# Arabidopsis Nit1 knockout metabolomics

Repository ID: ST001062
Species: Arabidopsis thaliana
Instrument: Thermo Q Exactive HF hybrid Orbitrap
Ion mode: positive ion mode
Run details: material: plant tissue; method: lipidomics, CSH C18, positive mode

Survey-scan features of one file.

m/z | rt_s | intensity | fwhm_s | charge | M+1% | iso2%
811.4972 | 198 | 3.3e6 | 2 | - | - | -
336.3264 | 198 | 1.4e6 | 2 | 1 | 24 | -
439.3190 | 198 | 1.2e6 | 2 | 1 | 29 | -
256.2275 | 198 | 9.4e5 | 2 | - | - | -
449.2856 | 198 | 7.2e5 | 2 | - | - | -
568.3798 | 198 | 4.8e5 | 2 | - | - | -
399.3263 | 198 | 4.6e5 | 2 | - | - | -
624.4477 | 199 | 5.5e5 | 2 | - | - | -
160.0230 | 199 | 4.4e5 | 25 | - | - | -
141.0006 | 200 | 3.6e6 | 17 | 1 | 8 | 4
442.2985 | 200 | 4.4e5 | 2 | - | - | -
628.1957 | 200 | 3.5e6 | 2 | 1 | 56 | 41
214.0994 | 200 | 1.2e6 | 4 | - | - | -
214.1056 | 200 | 5.3e5 | 5 | - | - | -
425.3421 | 200 | 4.7e5 | 2 | 1 | 26 | -
607.4203 | 200 | 4.4e5 | 2 | - | - | -
730.4671 | 201 | 1.0e6 | 2 | 1 | 37 | -
788.5438 | 201 | 9.8e5 | 2 | 1 | 46 | -
882.5867 | 201 | 9.7e5 | 3 | 1 | 50 | -
815.5273 | 201 | 4.8e5 | 4 | 1 | 53 | -
479.3527 | 202 | 3.4e6 | 2 | 1 | 32 | -
312.3265 | 202 | 1.7e6 | 2 | 1 | 20 | -
413.3419 | 202 | 1.5e6 | 2 | 1 | 31 | -
401.3420 | 202 | 1.5e6 | 3 | 1 | 28 | -
519.3453 | 202 | 1.3e6 | 2 | 1 | 36 | -
419.3313 | 202 | 6.5e5 | 2 | - | - | -
542.4217 | 202 | 4.7e5 | 2 | - | - | -
324.2173 | 202 | 2.4e6 | 8 | 1 | 22 | -
366.2643 | 202 | 8.0e5 | 10 | 1 | 28 | -
817.4724 | 202 | 2.0e6 | 3 | 1 | 45 | 14
301.1414 | 203 | 4.4e6 | 7 | 1 | 20 | 3
813.5147 | 203 | 8.0e5 | 2 | 1 | 65 | -
802.5603 | 203 | 7.6e5 | 2 | 1 | 43 | -
615.4244 | 203 | 6.8e5 | 2 | 1 | 49 | -
824.5388 | 203 | 4.6e5 | 2 | 1 | 47 | -
420.7735 | 203 | 4.6e5 | 3 | - | - | -
427.7994 | 203 | 1.9e6 | 2 | 2 | 62 | -
836.5818 | 203 | 8.9e5 | 3 | 1 | 55 | -
765.4560 | 203 | 8.7e5 | 3 | 1 | 54 | -
686.4767 | 203 | 7.7e5 | 2 | 1 | 38 | -
